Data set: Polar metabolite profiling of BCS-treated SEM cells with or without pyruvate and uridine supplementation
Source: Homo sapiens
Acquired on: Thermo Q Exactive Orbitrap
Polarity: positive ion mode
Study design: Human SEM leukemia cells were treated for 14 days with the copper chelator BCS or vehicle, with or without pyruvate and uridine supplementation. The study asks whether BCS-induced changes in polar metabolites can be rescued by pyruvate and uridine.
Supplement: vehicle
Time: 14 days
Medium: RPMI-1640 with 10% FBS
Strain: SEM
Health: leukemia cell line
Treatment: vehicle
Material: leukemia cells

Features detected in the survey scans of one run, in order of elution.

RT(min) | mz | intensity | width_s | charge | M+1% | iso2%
10.02 | 272.999 | 9.5e4 | 12 | - | - | -
10.02 | 431.381 | 7.8e4 | 15 | - | - | -
10.02 | 328.123 | 7.1e4 | 7 | - | - | -
10.02 | 610.177 | 6.9e4 | 82 | - | - | -
10.02 | 238.091 | 6.4e4 | 9 | - | - | -
10.02 | 271.103 | 5.9e4 | 12 | - | - | -
10.04 | 146.980 | 1.2e5 | 157 | - | - | -
10.04 | 157.086 | 4.1e4 | 15 | - | - | -
10.07 | 195.002 | 1.8e5 | 10 | - | - | -
10.07 | 448.045 | 1.6e5 | 12 | - | - | -
10.07 | 284.196 | 1.1e5 | 39 | - | - | -
10.07 | 134.117 | 8.7e4 | 42 | - | - | -
10.07 | 211.169 | 7.8e4 | 20 | - | - | -
10.07 | 229.198 | 7.6e4 | 395 | - | - | -
10.07 | 164.055 | 6.8e4 | 12 | - | - | -
10.07 | 125.096 | 4.6e4 | 16 | - | - | -
10.07 | 134.081 | 4.6e4 | 7 | - | - | -
10.07 | 335.057 | 3.7e4 | 9 | - | - | -
10.09 | 120.065 | 3.7e5 | 19 | - | - | -
10.09 | 611.095 | 1.3e5 | 13 | - | - | -
10.09 | 181.083 | 1.2e5 | 10 | - | - | -
10.09 | 436.064 | 1.1e5 | 16 | - | - | -
10.09 | 253.066 | 1.0e5 | 15 | - | - | -
10.09 | 178.070 | 9.7e4 | 13 | - | - | -
10.09 | 235.055 | 9.4e4 | 24 | - | - | -
10.09 | 280.101 | 9.1e4 | 12 | - | - | -
10.09 | 256.029 | 8.7e4 | 13 | - | - | -
10.09 | 148.096 | 8.3e4 | 218 | - | - | -
10.09 | 146.044 | 7.6e4 | 18 | - | - | -
10.09 | 172.096 | 7.4e4 | 295 | - | - | -
10.09 | 416.091 | 7.0e4 | 10 | - | - | -
10.09 | 132.029 | 6.8e4 | 7 | - | - | -
10.09 | 196.060 | 6.2e4 | 19 | - | - | -
10.09 | 758.211 | 6.2e4 | 24 | - | - | -
10.09 | 115.050 | 6.2e4 | 16 | - | - | -
10.09 | 170.117 | 6.1e4 | 471 | - | - | -
10.09 | 464.371 | 6.0e4 | 26 | - | - | -
10.09 | 237.195 | 5.6e4 | 24 | - | - | -
10.09 | 178.158 | 5.4e4 | 10 | - | - | -
10.09 | 196.126 | 5.3e4 | 26 | - | - | -
10.09 | 180.102 | 4.6e4 | 13 | - | - | -
10.09 | 109.101 | 4.5e4 | 15 | - | - | -
10.09 | 173.055 | 4.4e4 | 26 | - | - | -
10.12 | 489.113 | 2.5e5 | 9 | - | - | -
10.12 | 459.068 | 1.3e5 | 19 | - | - | -
10.12 | 193.143 | 1.2e5 | 487 | - | - | -
10.12 | 642.027 | 1.1e5 | 10 | - | - | -
10.12 | 128.034 | 7.5e4 | 22 | - | - | -
10.12 | 172.071 | 7.4e4 | 13 | - | - | -
10.12 | 190.034 | 7.0e4 | 12 | - | - | -
10.12 | 680.471 | 6.6e4 | 42 | - | - | -
10.12 | 431.070 | 6.2e4 | 10 | - | - | -
10.12 | 200.037 | 5.6e4 | 24 | - | - | -
10.12 | 72.044 | 5.4e4 | 16 | - | - | -
10.12 | 416.078 | 5.0e4 | 9 | - | - | -
10.12 | 184.039 | 4.9e4 | 6 | - | - | -
10.12 | 445.976 | 4.4e4 | 75 | - | - | -
10.12 | 87.104 | 4.3e4 | 10 | - | - | -
10.14 | 450.016 | 4.8e5 | 15 | - | - | -
10.14 | 185.070 | 4.3e5 | 10 | - | - | -
10.14 | 224.076 | 3.7e5 | 22 | - | - | -
10.14 | 320.059 | 3.3e5 | 13 | - | - | -
10.14 | 276.118 | 1.8e5 | 23 | - | - | -
10.14 | 253.103 | 1.4e5 | 94 | - | - | -
10.14 | 95.101 | 9.9e4 | 28 | - | - | -
10.14 | 660.038 | 9.6e4 | 12 | - | - | -
10.14 | 506.011 | 8.1e4 | 14 | - | - | -
10.14 | 249.000 | 7.9e4 | 7 | - | - | -
10.14 | 252.188 | 5.3e4 | 15 | - | - | -
10.14 | 365.103 | 4.8e4 | 33 | - | - | -
10.14 | 202.144 | 4.1e4 | 30 | - | - | -
10.17 | 174.039 | 4.4e5 | 15 | - | - | -
10.17 | 296.062 | 1.2e5 | 12 | - | - | -
10.17 | 156.029 | 1.0e5 | 15 | - | - | -
10.17 | 451.047 | 9.7e4 | 13 | - | - | -
10.17 | 855.056 | 9.3e4 | 7 | - | - | -
10.17 | 338.340 | 9.0e4 | 15 | - | - | -
10.17 | 414.058 | 8.2e4 | 18 | - | - | -
10.17 | 337.029 | 8.0e4 | 15 | - | - | -
10.17 | 491.031 | 7.7e4 | 17 | - | - | -
10.17 | 215.016 | 7.3e4 | 15 | - | - | -
10.17 | 269.210 | 6.8e4 | 42 | - | - | -
10.17 | 450.003 | 6.3e4 | 12 | - | - | -
10.17 | 137.065 | 5.7e4 | 24 | - | - | -
10.17 | 142.086 | 5.7e4 | 209 | - | - | -
10.19 | 186.062 | 3.8e5 | 14 | - | - | -
10.19 | 405.007 | 2.6e5 | 12 | - | - | -
10.19 | 422.034 | 2.2e5 | 11 | - | - | -
10.19 | 348.068 | 1.8e5 | 17 | - | - | -
10.19 | 298.076 | 1.6e5 | 12 | - | - | -
10.19 | 212.043 | 1.3e5 | 9 | - | - | -
10.19 | 228.071 | 1.0e5 | 10 | - | - | -
10.19 | 322.015 | 9.8e4 | 26 | - | - | -
10.19 | 965.091 | 9.0e4 | 12 | - | - | -
10.19 | 663.449 | 8.6e4 | 44 | - | - | -
10.19 | 721.500 | 8.1e4 | 91 | - | - | -
10.19 | 325.041 | 6.4e4 | 6 | - | - | -
10.19 | 460.201 | 5.9e4 | 88 | - | - | -
10.19 | 708.504 | 5.7e4 | 24 | - | - | -
10.19 | 141.018 | 5.0e4 | 33 | - | - | -
10.19 | 315.057 | 4.8e4 | 6 | - | - | -
10.19 | 228.122 | 4.4e4 | 12 | - | - | -
10.19 | 225.071 | 4.1e4 | 10 | - | - | -
10.22 | 191.066 | 4.3e5 | 18 | - | - | -
10.22 | 144.065 | 3.3e5 | 14 | - | - | -
10.22 | 230.065 | 2.6e5 | 14 | - | - | -
10.22 | 141.040 | 2.5e5 | 14 | - | - | -
10.22 | 625.109 | 2.2e5 | 12 | 1 | 16 | -
10.22 | 260.052 | 1.2e5 | 9 | - | - | -
10.22 | 426.988 | 8.4e4 | 12 | - | - | -
10.22 | 184.142 | 7.8e4 | 12 | - | - | -
10.22 | 422.108 | 5.0e4 | 8 | - | - | -
10.22 | 177.112 | 4.9e4 | 24 | - | - | -
10.22 | 209.153 | 4.8e4 | 363 | - | - | -
10.22 | 274.273 | 4.6e4 | 79 | - | - | -
10.24 | 428.081 | 5.2e5 | 6 | - | - | -
10.24 | 446.092 | 4.8e5 | 6 | - | - | -
10.24 | 402.085 | 3.3e5 | 8 | - | - | -
10.24 | 293.097 | 2.9e5 | 11 | - | - | -
10.24 | 319.075 | 2.8e5 | 8 | - | - | -
10.24 | 168.065 | 2.3e5 | 11 | - | - | -
10.24 | 652.048 | 2.1e5 | 15 | - | - | -
10.24 | 184.180 | 1.6e5 | 474 | - | - | -
10.24 | 360.112 | 1.5e5 | 18 | - | - | -
10.24 | 324.057 | 1.4e5 | 12 | - | - | -
10.24 | 407.040 | 1.4e5 | 8 | - | - | -
10.24 | 350.070 | 1.3e5 | 24 | - | - | -
10.24 | 427.085 | 1.3e5 | 6 | - | - | -
10.24 | 255.008 | 1.3e5 | 32 | - | - | -
10.24 | 410.071 | 1.2e5 | 9 | - | - | -
10.24 | 126.055 | 1.0e5 | 14 | - | - | -
10.24 | 255.064 | 1.0e5 | 11 | - | - | -
10.24 | 433.037 | 9.5e4 | 17 | - | - | -
10.24 | 209.076 | 8.4e4 | 18 | - | - | -
10.24 | 791.146 | 8.3e4 | 12 | - | - | -
10.24 | 263.086 | 6.7e4 | 21 | - | - | -
10.24 | 646.039 | 6.7e4 | 14 | - | - | -
10.24 | 140.126 | 5.5e4 | 120 | - | - | -
10.24 | 129.018 | 5.5e4 | 20 | - | - | -
10.24 | 176.092 | 5.1e4 | 12 | - | - | -
10.24 | 137.096 | 4.9e4 | 33 | - | - | -
10.24 | 188.128 | 4.7e4 | 452 | - | - | -
10.24 | 152.056 | 4.7e4 | 11 | - | - | -
10.24 | 91.054 | 4.6e4 | 470 | - | - | -
10.24 | 325.075 | 4.4e4 | 17 | - | - | -
10.24 | 79.021 | 4.3e4 | 462 | - | - | -
10.24 | 153.065 | 3.7e4 | 20 | - | - | -
10.24 | 294.226 | 3.5e4 | 29 | - | - | -
10.27 | 132.065 | 5.2e5 | 6 | - | - | -
10.27 | 164.103 | 5.1e5 | 8 | - | - | -
10.27 | 258.109 | 4.8e5 | 6 | - | - | -
10.27 | 322.075 | 4.8e5 | 9 | - | - | -
10.27 | 251.086 | 4.7e5 | 8 | - | - | -
10.27 | 260.075 | 4.6e5 | 6 | - | - | -
10.27 | 296.096 | 4.6e5 | 8 | - | - | -
10.27 | 289.054 | 4.5e5 | 8 | - | - | -
10.27 | 111.091 | 4.3e5 | 638 | - | - | -
10.27 | 303.080 | 3.4e5 | 8 | - | - | -
10.27 | 232.081 | 3.2e5 | 6 | - | - | -
10.27 | 324.090 | 3.0e5 | 6 | - | - | -
10.27 | 249.107 | 2.9e5 | 8 | - | - | -
10.27 | 242.065 | 2.3e5 | 5 | - | - | -
10.27 | 259.091 | 2.0e5 | 8 | - | - | -
10.27 | 213.087 | 1.8e5 | 8 | - | - | -
10.27 | 171.076 | 1.7e5 | 6 | - | - | -
10.27 | 339.101 | 1.7e5 | 8 | - | - | -
10.27 | 257.076 | 1.5e5 | 8 | - | - | -
10.27 | 112.039 | 1.5e5 | 18 | - | - | -
10.27 | 304.065 | 1.4e5 | 9 | - | - | -
10.27 | 129.065 | 1.4e5 | 5 | - | - | -
10.27 | 154.074 | 1.3e5 | 11 | - | - | -
10.27 | 368.079 | 1.3e5 | 6 | - | - | -
10.27 | 206.065 | 1.1e5 | 24 | - | - | -
10.27 | 208.044 | 1.1e5 | 20 | - | - | -
10.27 | 310.111 | 9.9e4 | 25 | - | - | -
10.27 | 233.076 | 8.1e4 | 14 | - | - | -
10.27 | 212.212 | 7.7e4 | 116 | - | - | -
10.27 | 139.050 | 7.2e4 | 146 | - | - | -
10.27 | 256.175 | 7.0e4 | 370 | - | - | -
10.27 | 90.055 | 6.5e4 | 33 | - | - | -
10.27 | 160.060 | 5.1e4 | 55 | - | - | -
10.27 | 141.066 | 4.9e4 | 18 | - | - | -
10.27 | 332.060 | 4.8e4 | 11 | - | - | -
10.27 | 236.998 | 4.5e4 | 27 | - | - | -
10.27 | 112.050 | 4.1e4 | 15 | - | - | -
10.27 | 471.998 | 4.1e4 | 15 | - | - | -
10.27 | 313.174 | 4.0e4 | 151 | - | - | -
10.27 | 307.064 | 3.4e4 | 27 | - | - | -
10.27 | 125.038 | 3.4e4 | 43 | - | - | -
10.29 | 275.086 | 4.4e5 | 12 | 1 | 13 | -
10.29 | 88.112 | 2.6e5 | 96 | - | - | -
10.29 | 615.148 | 2.0e5 | 11 | 1 | 26 | -
10.29 | 365.066 | 1.9e5 | 24 | - | - | -
10.29 | 174.997 | 9.2e4 | 24 | - | - | -
10.32 | 340.025 | 5.6e5 | 33 | 1 | 10 | -
10.32 | 424.087 | 5.2e4 | 32 | - | - | -
10.32 | 186.196 | 5.0e4 | 462 | - | - | -
10.34 | 757.079 | 2.3e5 | 11 | 1 | 30 | -
10.34 | 722.503 | 4.1e4 | 14 | - | - | -
10.37 | 249.045 | 1.1e5 | 11 | - | - | -
